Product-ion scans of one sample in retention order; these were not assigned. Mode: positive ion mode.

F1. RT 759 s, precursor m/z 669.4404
87.045 8
87.976 7
91.921 9
104.990 7
107.964 8
113.107 7
145.087 8
157.085 8
164.958 9
196.247 9
204.139 9
208.895 8
226.950 9
243.948 7
254.276 7
255.047 7
276.944 8
283.260 7
284.265 10
291.213 7
311.291 9
348.978 8
351.012 7
382.968 7
402.148 8
406.004 9
429.915 8
446.090 10
470.193 7
583.865 8
666.360 8
666.766 10
667.408 11
667.482 11
667.553 7
669.441 100

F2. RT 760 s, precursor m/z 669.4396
87.047 10
102.061 8
115.080 9
158.963 10
175.118 9
177.120 8
179.067 8
198.089 11
203.131 8
206.891 10
216.920 10
226.958 10
233.174 10
239.050 7
242.283 8
252.883 11
283.265 8
283.308 7
298.016 9
311.295 11
314.300 7
425.388 10
434.286 8
445.347 9
465.051 7
465.197 9
467.218 11
533.345 8
543.372 7
585.397 11
599.550 8
605.425 7
648.116 10
657.441 12
667.570 20
669.443 100

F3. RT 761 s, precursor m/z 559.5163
90.976 33
99.079 24
105.073 21
134.021 28
148.932 19
164.919 25
175.036 28
200.950 24
216.925 48
226.945 35
239.162 27
242.032 29
251.135 23
257.137 24
257.909 26
286.984 24
287.850 21
357.150 23
366.989 19
369.228 27
371.167 19
371.232 30
379.199 22
386.191 31
425.155 23
438.277 19
483.335 31
489.267 22
500.806 24
513.334 20
515.321 44
517.266 23
525.396 29
557.439 42
557.490 31
559.519 100

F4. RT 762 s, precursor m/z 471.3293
134.021 8
134.998 11
172.115 12
176.068 11
184.897 12
186.894 7
195.178 8
200.969 11
204.087 11
228.204 11
231.244 10
241.050 8
252.971 9
261.114 9
261.217 10
283.258 10
288.035 7
295.058 8
311.297 9
319.204 8
330.186 12
337.107 8
343.127 11
355.083 8
371.159 8
371.185 9
372.177 8
401.242 8
428.271 12
429.275 9
435.397 9
455.281 7
468.202 12
468.542 16
469.425 8
471.326 100

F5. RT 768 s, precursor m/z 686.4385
140.031 26
162.059 34
186.123 37
197.113 27
200.119 33
237.038 29
260.122 25
265.161 25
271.190 29
315.280 30
337.190 33
341.012 27
341.261 28
349.266 43
350.995 26
377.206 28
398.887 33
401.006 38
423.323 36
433.374 32
465.238 25
468.257 27
475.304 35
516.970 29
525.266 29
576.387 26
577.366 31
627.465 26
660.940 26
667.522 25
676.692 36
683.432 46
683.514 33
684.438 45
686.441 100

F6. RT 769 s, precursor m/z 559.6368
91.000 11
113.085 9
115.839 9
126.057 9
133.016 8
136.838 10
137.066 7
159.014 11
161.053 8
169.207 9
174.971 8
176.101 11
190.060 9
204.100 8
216.970 11
217.987 12
228.001 8
274.148 9
283.317 10
310.383 9
311.367 9
312.359 13
331.251 8
353.311 10
361.115 10
376.420 8
427.269 9
442.393 9
457.371 9
489.517 8
491.287 8
495.278 8
515.424 21
529.979 9
557.559 18
559.634 100

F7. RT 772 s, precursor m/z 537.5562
68.991 6
105.101 5
108.005 5
133.030 5
176.079 6
176.115 6
184.944 5
201.007 5
205.113 5
213.175 6
217.258 5
231.187 6
237.275 5
253.051 6
256.214 6
282.316 7
306.182 7
311.180 7
311.379 5
313.186 4
315.043 6
331.135 5
349.141 5
368.326 4
369.315 11
377.302 7
389.283 5
432.897 8
471.459 5
483.559 5
501.121 4
502.591 5
535.371 4
535.483 6
535.544 5
537.557 100

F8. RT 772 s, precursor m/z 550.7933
91.002 6
115.110 7
120.077 7
135.037 7
159.009 5
176.113 5
178.106 9
184.955 5
191.243 6
232.980 8
257.064 5
269.043 6
287.245 7
312.072 5
326.402 6
333.291 7
334.305 6
341.288 6
357.260 11
371.339 5
395.145 6
429.421 6
481.419 5
485.559 6
512.589 5
547.499 7
548.517 9
550.793 100

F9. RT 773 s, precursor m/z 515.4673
109.128 11
124.133 9
135.032 13
158.087 13
172.166 15
176.064 12
186.937 7
216.238 11
255.308 13
256.316 23
261.061 8
281.311 13
283.324 17
285.316 9
311.364 9
321.325 13
329.228 11
336.873 8
338.092 9
343.200 9
384.451 8
389.041 12
399.073 8
403.234 10
410.336 8
437.675 9
457.434 8
463.518 8
512.347 8
512.491 8
512.601 12
512.711 8
513.493 11
513.536 20
513.577 18
515.462 100

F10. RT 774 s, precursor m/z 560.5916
97.121 60
105.024 80
115.100 62
135.032 46
149.989 50
174.049 61
184.926 64
226.999 61
256.316 54
277.227 62
312.365 97
334.378 49
375.040 62
388.849 48
392.070 43
411.367 73
431.310 53
462.380 48
482.565 61
482.713 50
499.366 47
500.891 43
504.819 58
515.430 73
517.521 42
518.544 46
521.791 61
536.475 51
537.484 43
539.962 62
542.538 44
557.557 100
558.327 43
558.478 48
558.569 78

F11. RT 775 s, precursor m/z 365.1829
184.915 75
215.113 43
290.148 56
324.369 100
350.364 60
362.854 54
363.214 71

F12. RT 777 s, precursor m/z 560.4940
91.016 44
105.004 65
125.030 53
138.075 66
251.136 61
267.281 53
275.059 44
295.279 66
298.351 52
311.128 46
311.307 46
319.238 46
343.849 52
389.139 63
418.077 61
445.138 49
469.315 52
489.885 53
493.235 48
509.423 46
513.339 53
515.339 100
515.408 52
515.828 44
516.329 61
516.361 57
518.495 48
519.297 53
532.366 60
533.068 54
534.042 55
536.898 57
557.466 92
557.525 62
558.456 81
558.493 65

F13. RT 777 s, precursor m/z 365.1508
88.119 88
90.980 100
97.106 49
140.136 73
158.968 52
163.082 85
181.900 78
184.177 75
233.007 73
259.714 70
283.022 58
287.299 76
299.048 87
305.175 67
308.305 69
324.320 72
349.326 51
355.742 37
362.395 43
365.155 64

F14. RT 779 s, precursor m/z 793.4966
132.098 10
247.213 10
283.271 13
288.154 11
289.177 12
294.161 13
301.206 14
332.274 9
338.200 13
360.230 10
371.144 10
381.358 9
392.125 13
421.470 10
436.261 9
467.305 11
474.292 10
475.943 9
533.432 10
537.388 16
537.405 29
538.404 20
539.379 14
563.396 14
585.518 11
597.022 11
699.077 12
709.936 10
720.521 12
726.537 10
756.487 15
771.593 9
790.029 8
791.580 8
791.626 9
793.491 100

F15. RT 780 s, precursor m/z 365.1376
80.949 100
90.976 95
173.054 82
182.151 87
183.185 79
184.163 66
184.182 67
239.935 97
317.212 90
319.134 62
324.362 95

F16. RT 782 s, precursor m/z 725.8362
87.046 8
87.059 10
99.085 6
165.101 8
175.134 7
186.124 6
200.120 16
203.137 7
208.895 6
215.147 9
231.157 7
255.149 13
273.695 6
286.907 6
319.208 7
330.209 6
351.221 8
352.883 8
395.807 6
415.930 7
427.170 17
488.327 6
539.345 7
584.393 8
589.354 7
667.630 7
684.995 7
685.438 100
685.574 6
685.739 6
686.440 38
686.531 7
687.445 11
718.506 7
723.380 7
723.428 7

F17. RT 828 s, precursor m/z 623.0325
84.959 36
112.995 37
132.992 36
203.066 35
245.942 32
269.935 34
276.018 40
290.961 46
312.934 34
326.013 38
333.899 34
342.001 40
352.955 38
354.930 34
354.990 41
366.874 38
375.422 37
376.976 35
391.908 33
396.882 42
404.847 48
414.002 33
416.781 36
430.941 32
455.905 38
455.984 39
457.090 39
460.313 34
475.998 32
476.924 31
491.838 56
497.999 38
511.931 39
519.946 32
540.005 100
553.961 42

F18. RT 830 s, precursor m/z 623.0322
156.970 46
205.045 35
223.998 42
225.023 33
290.982 38
320.811 36
327.904 37
377.359 35
382.932 43
388.057 33
395.964 48
397.849 50
421.070 45
427.334 51
427.383 35
435.941 41
436.140 37
439.318 42
441.015 38
441.901 43
444.885 41
455.844 45
457.983 39
471.909 46
477.996 39
482.855 34
491.706 34
493.837 34
501.042 35
509.034 40
511.410 33
530.951 35
534.006 38
539.998 73
558.013 60
623.029 100

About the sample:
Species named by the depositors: Homo sapiens
MS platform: maXis
Preparation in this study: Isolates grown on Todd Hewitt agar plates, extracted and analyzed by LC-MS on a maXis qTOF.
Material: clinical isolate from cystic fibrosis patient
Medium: Todd Hewitt agar
Data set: CF Strains Todd Hewitt Agar
Tags: Cystic fibrosis, bacterial isolates
